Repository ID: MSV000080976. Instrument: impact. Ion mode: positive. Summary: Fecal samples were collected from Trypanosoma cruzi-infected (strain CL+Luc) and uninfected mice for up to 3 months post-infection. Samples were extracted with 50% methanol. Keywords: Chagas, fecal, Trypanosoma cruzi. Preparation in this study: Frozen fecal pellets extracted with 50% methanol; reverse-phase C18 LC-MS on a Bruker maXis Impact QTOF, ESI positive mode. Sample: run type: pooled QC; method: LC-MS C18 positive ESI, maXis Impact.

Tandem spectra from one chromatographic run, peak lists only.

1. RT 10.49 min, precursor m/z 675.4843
#m/e  Intensity
87.0498  34.7
117.0976  57.7
157.1276  45.0
175.1372  39.6
366.2312  38.2
389.2576  41.7
409.2742  44.8
424.2790  34.5
438.2910  48.5
438.7891  44.6
446.2904  38.8
467.3098  50.6
490.3202  36.3
496.3326  66.8
496.8330  48.1
511.3345  47.3
518.3504  42.3
525.3483  47.5
526.3434  37.8
540.3539  39.6
554.8790  47.9
555.3647  40.2
569.3789  41.3
583.3941  55.2
635.4218  38.0
673.4612  95.2
673.7029  71.0
673.9626  100.0

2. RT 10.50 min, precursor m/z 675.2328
#m/e  Intensity
115.0812  50.9
117.0971  93.6
151.0928  62.1
175.1371  50.4
389.2564  46.9
395.2535  49.4
424.7764  43.3
431.2819  84.3
432.2717  51.9
438.2899  58.5
447.2870  43.0
453.2959  49.4
467.3150  74.0
482.3179  45.5
489.3238  55.6
496.3318  75.2
505.3371  41.0
519.3371  61.7
525.3508  64.6
525.8481  52.3
533.3479  61.9
547.8787  43.3
548.3678  47.7
583.3937  46.2
598.3948  42.5
641.4461  47.2
673.4567  95.6
673.7054  100.0

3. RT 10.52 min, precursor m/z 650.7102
#m/e  Intensity
117.0973  18.2
175.1390  18.0
380.2503  18.3
389.2561  31.2
409.2697  25.4
409.7760  16.8
438.2906  35.2
447.2924  22.5
467.3228  23.8
467.8109  17.2
496.3311  46.3
496.8398  21.0
525.3524  23.7
525.8562  18.2
554.3693  25.0
554.8779  18.6
555.3574  15.6
583.3895  20.7
583.8897  15.3
612.4105  23.4
621.4149  26.9
641.4492  18.1
647.4346  61.8
647.7676  27.1
648.1108  98.5
648.3876  16.5
648.4446  100.0
648.7815  38.2

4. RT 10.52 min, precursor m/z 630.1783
#m/e  Intensity
117.0974  12.7
158.9670  11.4
175.1385  11.7
186.1270  6.0
226.9575  19.5
233.1843  5.4
313.2072  7.8
371.2432  8.9
380.2528  8.0
419.2713  5.4
447.2899  7.6
453.2930  7.2
482.3178  8.0
518.3419  7.5
525.3538  6.5
583.3935  7.6
598.8906  6.9
621.4124  8.5
628.0869  16.0
628.4208  17.2
630.1818  100.0

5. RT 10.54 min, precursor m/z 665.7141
#m/e  Intensity
87.0505  13.6
99.0865  21.6
117.0962  18.0
158.9669  14.3
175.1364  9.9
226.9559  27.1
233.1803  15.5
439.2847  12.1
447.2929  9.5
482.3186  11.2
496.3294  9.2
511.3392  14.7
525.8471  16.1
526.3380  9.6
547.3602  9.4
554.3737  12.0
583.8945  10.3
651.9540  11.5
652.4376  9.5
662.4528  41.6
662.7059  100.0
662.7899  16.9
662.9562  76.9
663.1254  12.0
663.2035  53.6
663.4495  64.9
663.7012  17.9
663.9586  12.2

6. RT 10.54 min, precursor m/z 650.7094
#m/e  Intensity
87.0487  8.9
117.0960  10.7
186.1293  8.7
216.9278  9.0
351.2253  11.2
380.2519  11.0
389.2453  10.2
409.2769  11.5
438.2958  18.6
467.3145  22.6
496.3300  11.0
496.8351  14.7
497.3360  7.5
505.3419  7.4
525.8651  11.9
526.3583  8.6
554.3679  9.1
554.8722  7.9
555.3698  10.3
563.3797  8.9
583.3907  10.6
621.4169  11.5
647.4391  34.6
647.7718  17.8
648.1117  98.2
648.4459  100.0
648.7795  35.2
649.1151  23.0

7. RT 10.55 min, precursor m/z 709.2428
#m/e  Intensity
117.0970  93.8
175.1392  67.3
215.1507  35.3
233.1766  41.1
255.1582  41.7
380.2487  36.3
389.2477  46.6
391.2357  44.7
409.2739  36.9
439.2843  37.5
447.2953  42.1
467.3137  46.6
496.3373  37.2
496.8369  38.8
497.3164  48.5
505.3417  59.2
525.3577  61.8
545.3683  41.4
554.3792  61.5
563.3821  54.7
576.3884  46.3
612.4203  60.5
613.8998  35.3
679.4561  63.1
688.7247  98.7
688.9676  73.5
689.2184  100.0
700.4634  37.2

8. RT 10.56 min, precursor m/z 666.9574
#m/e  Intensity
87.0514  7.3
115.0820  9.4
158.9709  7.8
175.1405  13.7
226.9566  12.5
351.2318  7.7
395.2602  8.1
402.2570  10.6
410.2562  8.1
429.2805  7.2
431.2828  8.2
438.2907  10.0
453.3020  7.8
460.8084  8.3
467.3116  7.3
477.3036  7.4
482.3130  7.1
505.3386  8.0
524.3473  7.9
525.8592  8.5
533.3555  7.4
540.3599  7.8
554.3739  9.8
563.3810  7.6
576.3809  7.4
583.3944  8.4
663.4536  16.8
666.9556  100.0

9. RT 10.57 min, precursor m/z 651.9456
#m/e  Intensity
108.0910  8.0
115.0812  8.6
117.0977  10.7
157.1082  11.6
175.1381  12.3
351.2281  13.4
380.2507  10.9
409.2675  18.8
409.7662  7.8
438.2934  14.8
447.3040  8.7
467.3140  24.2
467.8101  10.4
496.3346  20.2
496.8345  12.2
505.3425  16.0
525.3554  24.8
554.3804  9.4
563.3835  12.5
583.3932  11.4
621.4169  16.0
648.1168  11.6
648.4472  84.1
648.7751  64.4
649.1121  33.2
649.4445  16.1
650.4236  8.0
651.9504  100.0

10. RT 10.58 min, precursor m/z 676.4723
#m/e  Intensity
87.0502  66.3
117.0974  90.4
175.1384  79.4
233.1805  66.3
389.2536  62.7
403.2548  63.5
409.2707  87.4
438.2927  65.3
447.2976  67.2
467.8166  54.1
482.3180  62.1
496.8326  55.5
497.3251  61.1
505.3348  68.6
518.3463  56.2
525.3527  100.0
526.3483  53.2
548.3604  56.2
554.3732  80.8
554.8702  56.4
563.3763  66.1
583.3986  82.4
606.4037  69.1
621.4194  58.3
635.4257  63.7
673.4611  52.2
673.7162  76.4
673.9598  62.7

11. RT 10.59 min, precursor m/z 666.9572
#m/e  Intensity
87.0509  13.1
117.0966  19.7
158.9722  8.8
175.1379  17.9
226.9568  13.3
233.1785  9.6
313.2005  7.3
361.2222  7.0
410.2598  8.8
419.2633  6.9
438.7956  7.6
439.2823  8.4
447.2996  9.1
453.2977  8.5
460.3061  7.2
489.3273  8.1
496.3322  16.5
511.3429  10.4
525.3571  10.7
547.3684  7.2
554.3798  9.8
555.3644  7.2
565.3698  6.9
598.4031  10.1
651.4499  7.9
663.4528  23.1
663.7875  7.8
666.9544  100.0

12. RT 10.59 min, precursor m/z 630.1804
#m/e  Intensity
158.9705  10.2
186.1300  4.4
226.9552  12.0
380.2538  4.5
409.2673  5.8
438.2968  5.9
438.7852  4.0
447.2892  6.6
453.2996  4.5
467.3154  6.4
467.8192  5.4
496.3334  9.7
540.3644  5.4
554.3791  5.9
569.3728  4.3
628.0813  34.1
628.4127  25.0
630.1831  100.0
